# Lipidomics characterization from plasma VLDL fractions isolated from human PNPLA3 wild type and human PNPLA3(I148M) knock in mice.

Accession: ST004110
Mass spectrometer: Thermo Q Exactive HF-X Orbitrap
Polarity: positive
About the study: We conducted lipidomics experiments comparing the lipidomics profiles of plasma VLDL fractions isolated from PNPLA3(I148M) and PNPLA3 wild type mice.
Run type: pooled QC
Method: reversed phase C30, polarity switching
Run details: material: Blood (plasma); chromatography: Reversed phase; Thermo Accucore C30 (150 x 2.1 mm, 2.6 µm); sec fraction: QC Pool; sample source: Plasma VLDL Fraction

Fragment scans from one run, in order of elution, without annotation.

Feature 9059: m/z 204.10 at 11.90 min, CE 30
abundant:
54.69 / 58.76 / 59.45 / 60.99 / 63.29 / 63.44 / 65.94 / 65.94 / 65.95 / 68.74 / 71.51 / 71.57 / 71.59 / 71.62 / 77.66 / 77.90 / 89.20 / 90.07 / 94.40 / 103.09 / 120.41 / 133.68 / 150.76 / 172.21

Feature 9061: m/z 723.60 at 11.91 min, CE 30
abundant:
221.14 / 221.15 / 301.49
less abundant:
53.76 / 63.08 / 68.28 / 68.37 / 71.21 / 71.23 / 73.76 / 74.03 / 74.19 / 87.16 / 89.90 / 95.93 / 100.02 / 102.40 / 118.56 / 141.87 / 142.46 / 142.83 / 163.23 / 163.78 / 170.03 / 180.39 / 213.62 / 241.23 / 470.43 / 531.03

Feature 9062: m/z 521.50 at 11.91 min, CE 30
abundant:
57.00 / 62.78 / 65.38 / 65.49 / 70.98 / 71.08 / 74.00 / 92.71 / 107.47 / 108.46 / 112.12 / 117.67 / 138.37 / 163.92 / 180.49 / 194.42 / 219.22 / 225.29 / 353.91 / 357.37 / 416.08 / 443.59
less abundant:
52.15 / 63.00 / 65.54

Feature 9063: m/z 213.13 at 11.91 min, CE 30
abundant:
50.61 / 60.40 / 60.42 / 61.91 / 62.85 / 62.85 / 68.09 / 68.11 / 68.11 / 68.12 / 72.71 / 72.83 / 74.01 / 74.03 / 76.29 / 84.48 / 88.46 / 96.64 / 102.97 / 107.69 / 113.18

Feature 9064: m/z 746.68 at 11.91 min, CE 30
abundant:
65.41 / 118.81 / 301.49 / 321.42
less abundant:
52.02 / 55.13 / 58.61 / 59.28 / 59.50 / 62.86 / 62.88 / 65.36 / 66.89 / 67.44 / 76.01 / 84.60 / 86.81 / 92.02 / 138.28 / 164.64 / 456.16 / 529.24 / 653.11

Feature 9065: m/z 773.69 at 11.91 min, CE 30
abundant:
62.32 / 63.43 / 68.72 / 68.72 / 68.75 / 72.83 / 77.97 / 78.80 / 79.80 / 100.24 / 106.05 / 110.00 / 112.01 / 155.85 / 168.94 / 261.02 / 301.48 / 301.50 / 538.06 / 618.99 / 707.66

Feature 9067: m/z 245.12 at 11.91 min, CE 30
abundant:
222.99
less abundant:
51.31 / 56.21 / 58.63 / 62.44 / 65.54 / 65.54 / 65.57 / 68.07 / 70.96 / 95.88 / 96.20 / 103.40 / 112.99 / 118.98 / 207.13 / 212.67 / 220.62

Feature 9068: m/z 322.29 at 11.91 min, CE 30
abundant:
52.92 / 58.23 / 62.81 / 62.86 / 62.89 / 65.50 / 68.04 / 77.29 / 80.79 / 85.64 / 94.17 / 97.56 / 102.41 / 119.52 / 125.58 / 133.44 / 142.36 / 145.52 / 174.64 / 180.99 / 204.08 / 223.87 / 266.14

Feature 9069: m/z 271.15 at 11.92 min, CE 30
abundant:
60.06 / 65.40 / 65.87 / 68.02 / 68.15 / 74.05 / 80.81 / 87.01 / 102.10 / 126.75 / 181.66 / 219.79 / 224.86 / 248.03

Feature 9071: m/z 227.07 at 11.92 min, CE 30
abundant:
54.83 / 61.02 / 65.98 / 68.67 / 71.69 / 76.82 / 77.87 / 91.35 / 102.76 / 107.34 / 118.77 / 182.34 / 224.88

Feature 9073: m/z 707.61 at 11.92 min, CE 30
abundant:
62.93 / 62.93 / 63.91 / 65.45 / 65.48 / 68.04 / 68.11 / 77.31 / 84.55 / 96.96 / 102.21 / 104.97 / 107.60 / 109.86 / 123.18 / 224.58 / 284.77 / 346.40 / 486.24 / 502.08 / 573.45 / 653.69
less abundant:
57.14 / 101.79

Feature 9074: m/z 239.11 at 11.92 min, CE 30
abundant:
56.12 / 62.78 / 62.87 / 65.39 / 65.40 / 65.41 / 65.88 / 68.07 / 70.98 / 76.68 / 87.76 / 88.30 / 120.73 / 141.28 / 149.51 / 188.18 / 201.86 / 202.15 / 225.36

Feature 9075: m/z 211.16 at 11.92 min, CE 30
abundant:
50.36 / 52.02 / 60.52 / 60.53 / 63.72 / 64.87 / 65.36 / 65.39 / 68.04 / 68.17 / 71.00 / 79.32 / 84.18 / 93.03 / 125.66 / 148.64 / 159.54 / 202.85

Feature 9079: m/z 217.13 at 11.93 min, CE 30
abundant:
62.67 / 65.22 / 65.30 / 66.10 / 67.91 / 72.37 / 73.18 / 107.01 / 118.88 / 119.30 / 121.10 / 132.96 / 142.12 / 151.58 / 156.56 / 162.91 / 163.57 / 168.68 / 169.03 / 175.98

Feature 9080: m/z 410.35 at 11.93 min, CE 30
abundant:
221.60 / 301.49
less abundant:
60.31 / 61.58 / 62.71 / 65.21 / 65.23 / 65.29 / 65.99 / 70.78 / 77.10 / 80.47 / 96.94 / 115.54 / 119.83 / 137.27 / 145.38 / 156.87 / 233.84 / 253.43 / 344.62

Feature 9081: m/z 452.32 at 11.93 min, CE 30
abundant:
222.77 / 301.49
less abundant:
50.25 / 52.06 / 60.19 / 62.60 / 62.61 / 65.17 / 76.52 / 77.01 / 86.73 / 101.47 / 106.56 / 112.85 / 118.29 / 174.44 / 182.24 / 185.14 / 191.21 / 223.32 / 262.65 / 270.95 / 318.79 / 351.98 / 353.36 / 375.60

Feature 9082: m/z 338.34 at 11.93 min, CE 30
abundant:
55.80 / 56.53 / 62.50 / 62.54 / 67.80 / 70.91 / 76.84 / 77.00 / 119.56 / 121.94 / 151.73 / 170.95 / 188.49 / 189.28 / 201.65 / 224.71
less abundant:
62.73 / 65.16 / 84.76 / 87.36 / 98.08 / 138.08 / 139.17

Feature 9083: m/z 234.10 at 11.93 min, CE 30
abundant:
64.22 / 64.40 / 65.73 / 66.21 / 71.38 / 77.13 / 91.66 / 165.22 / 199.86 / 211.71 / 221.44 / 223.88 / 224.70 / 226.04

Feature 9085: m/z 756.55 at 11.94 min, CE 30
abundant:
68.02 / 68.14 / 68.58 / 74.08 / 101.78 / 223.95 / 268.70 / 289.44 / 294.01 / 301.48 / 352.35 / 379.78
less abundant:
56.08 / 62.41 / 62.92 / 65.30 / 65.42 / 65.54 / 70.84 / 77.33 / 77.34 / 84.81 / 97.80 / 101.53 / 189.33

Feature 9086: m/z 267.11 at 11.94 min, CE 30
abundant:
54.38 / 62.78 / 65.41 / 70.97 / 73.50 / 74.05 / 80.66 / 81.94 / 116.63 / 116.73 / 157.92 / 186.34 / 224.57 / 224.58 / 234.65 / 236.72

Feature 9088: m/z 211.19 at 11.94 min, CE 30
abundant:
50.37 / 63.03 / 65.09 / 65.52 / 65.58 / 65.81 / 68.23 / 68.28 / 72.02 / 74.21 / 77.24 / 77.31 / 77.48 / 84.27 / 101.61 / 109.82 / 114.18 / 119.24 / 126.29 / 172.05

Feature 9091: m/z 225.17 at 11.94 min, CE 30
abundant:
51.44 / 55.00 / 62.92 / 73.76 / 74.17 / 98.88 / 98.89 / 113.39 / 123.41 / 145.93 / 161.30 / 175.49 / 179.83 / 192.00 / 192.77 / 215.63 / 225.15

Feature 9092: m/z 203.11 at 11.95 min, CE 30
abundant:
54.50 / 56.03 / 62.51 / 62.86 / 62.95 / 65.38 / 65.62 / 76.53 / 77.28 / 80.73 / 90.30 / 100.66 / 102.15 / 112.93 / 118.52 / 130.92 / 145.81 / 178.37 / 193.08

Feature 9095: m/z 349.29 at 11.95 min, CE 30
abundant:
222.61
less abundant:
52.93 / 59.54 / 61.42 / 63.37 / 63.39 / 63.45 / 68.85 / 70.90 / 71.61 / 71.63 / 85.97 / 120.63 / 123.23 / 123.86 / 130.26 / 155.57 / 218.19

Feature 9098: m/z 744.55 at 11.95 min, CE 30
abundant:
52.36 / 53.76 / 55.53 / 64.52 / 65.43 / 66.90 / 68.11 / 70.96 / 72.31 / 74.14 / 84.38 / 90.89 / 133.22 / 139.75 / 161.22 / 163.89 / 224.07 / 234.66 / 300.09 / 301.48 / 308.52 / 310.17 / 389.61 / 708.41 / 722.93

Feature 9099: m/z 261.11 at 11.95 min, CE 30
abundant:
51.36 / 64.84 / 65.41 / 67.16 / 68.19 / 68.22 / 70.97 / 70.97 / 71.05 / 76.26 / 80.84 / 88.54 / 133.50 / 147.13 / 160.11 / 164.75 / 222.09 / 230.88 / 246.30

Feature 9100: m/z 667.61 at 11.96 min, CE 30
abundant:
221.82 / 301.49
less abundant:
50.30 / 55.95 / 56.04 / 62.89 / 65.43 / 65.56 / 68.12 / 68.16 / 68.20 / 68.24 / 68.25 / 69.02 / 77.35 / 77.35 / 80.73 / 99.01 / 101.77 / 164.92 / 166.05 / 185.52 / 199.39 / 266.55 / 285.99 / 306.76 / 479.84

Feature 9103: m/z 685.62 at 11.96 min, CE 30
abundant:
222.42
less abundant:
50.82 / 52.90 / 52.90 / 53.80 / 60.18 / 60.38 / 68.42 / 71.17 / 74.43 / 144.15 / 203.99 / 240.72 / 295.48 / 533.12

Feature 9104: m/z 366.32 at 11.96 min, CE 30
abundant:
221.69 / 221.71 / 301.49
less abundant:
55.72 / 63.18 / 65.76 / 71.23 / 71.94 / 72.13 / 81.15 / 88.87 / 91.82 / 92.97 / 118.35 / 133.27 / 153.13 / 156.20 / 160.29 / 161.30 / 191.41 / 206.97 / 268.17 / 288.62 / 311.18

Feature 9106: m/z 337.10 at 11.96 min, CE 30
abundant:
53.49 / 58.27 / 60.16 / 65.38 / 65.41 / 65.45 / 68.12 / 80.99 / 83.68 / 137.33 / 144.45 / 147.15 / 210.19 / 264.36 / 301.48 / 301.50 / 315.89 / 322.93

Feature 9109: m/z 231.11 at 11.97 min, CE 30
abundant:
65.43 / 65.45 / 65.45 / 65.45 / 65.51 / 65.74 / 69.46 / 69.66 / 70.67 / 71.04 / 71.08 / 74.12 / 77.21 / 78.76 / 96.55 / 102.09 / 102.71 / 121.33 / 225.68

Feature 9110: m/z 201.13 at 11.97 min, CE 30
abundant:
52.85 / 53.95 / 55.39 / 58.72 / 60.54 / 61.19 / 61.35 / 62.88 / 62.92 / 63.24 / 63.92 / 64.76 / 65.43 / 65.43 / 65.51 / 71.01 / 71.04 / 77.91 / 80.37 / 83.74 / 127.48 / 128.14 / 201.52

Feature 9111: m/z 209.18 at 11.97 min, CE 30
abundant:
53.19 / 54.49 / 58.89 / 59.99 / 61.98 / 65.54 / 65.56 / 68.22 / 68.26 / 73.77 / 77.41 / 77.46 / 80.69 / 80.89 / 85.23 / 90.56 / 93.56 / 101.01 / 109.70 / 119.92 / 128.36 / 129.06 / 166.80 / 176.41

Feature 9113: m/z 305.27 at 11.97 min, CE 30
abundant:
66.01 / 223.24
less abundant:
56.61 / 57.62 / 65.95 / 66.01 / 68.72 / 69.64 / 71.48 / 71.63 / 76.26 / 77.96 / 79.37 / 80.26 / 81.48 / 85.25 / 89.16 / 112.96 / 140.30 / 188.38 / 223.26 / 301.48 / 301.57

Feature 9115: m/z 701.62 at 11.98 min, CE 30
abundant:
62.77 / 68.29 / 83.85 / 161.76 / 168.51 / 180.97 / 206.89 / 224.95 / 270.89 / 293.67 / 324.79

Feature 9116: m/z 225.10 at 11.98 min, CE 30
abundant:
222.92
less abundant:
50.41 / 57.75 / 60.83 / 62.85 / 62.85 / 66.58 / 68.08 / 71.11 / 74.15 / 84.50 / 84.61 / 97.42 / 143.07 / 169.77

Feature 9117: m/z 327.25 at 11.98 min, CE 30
abundant:
221.11 / 301.49
less abundant:
56.20 / 65.55 / 65.56 / 68.24 / 71.08 / 74.13 / 74.17 / 74.19 / 74.53 / 77.45 / 99.54 / 102.32 / 105.01 / 113.38 / 114.95 / 119.40 / 119.53 / 158.96 / 168.44

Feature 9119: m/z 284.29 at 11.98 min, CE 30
abundant:
51.21 / 51.58 / 59.48 / 60.69 / 66.02 / 68.66 / 71.55 / 71.55 / 73.07 / 77.88 / 84.75 / 84.84 / 85.36 / 91.07 / 92.93 / 97.20 / 98.08 / 100.50 / 107.38 / 118.40 / 122.10 / 200.77 / 223.60 / 223.61 / 248.08

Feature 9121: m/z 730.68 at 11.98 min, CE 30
abundant:
54.35 / 54.39 / 63.04 / 67.93 / 68.17 / 68.23 / 74.03 / 74.13 / 78.25 / 92.86 / 98.28 / 104.15 / 206.46 / 224.24 / 236.28 / 237.13 / 287.11 / 470.14 / 499.41

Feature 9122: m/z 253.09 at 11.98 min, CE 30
abundant:
62.93 / 65.47 / 222.69 / 222.70
less abundant:
55.19 / 60.96 / 65.42 / 65.57 / 74.13 / 77.33 / 77.33 / 80.39 / 80.79 / 84.64 / 92.71 / 102.09 / 104.18 / 105.82 / 113.92 / 120.47 / 138.11 / 175.19 / 184.81 / 195.21 / 204.19
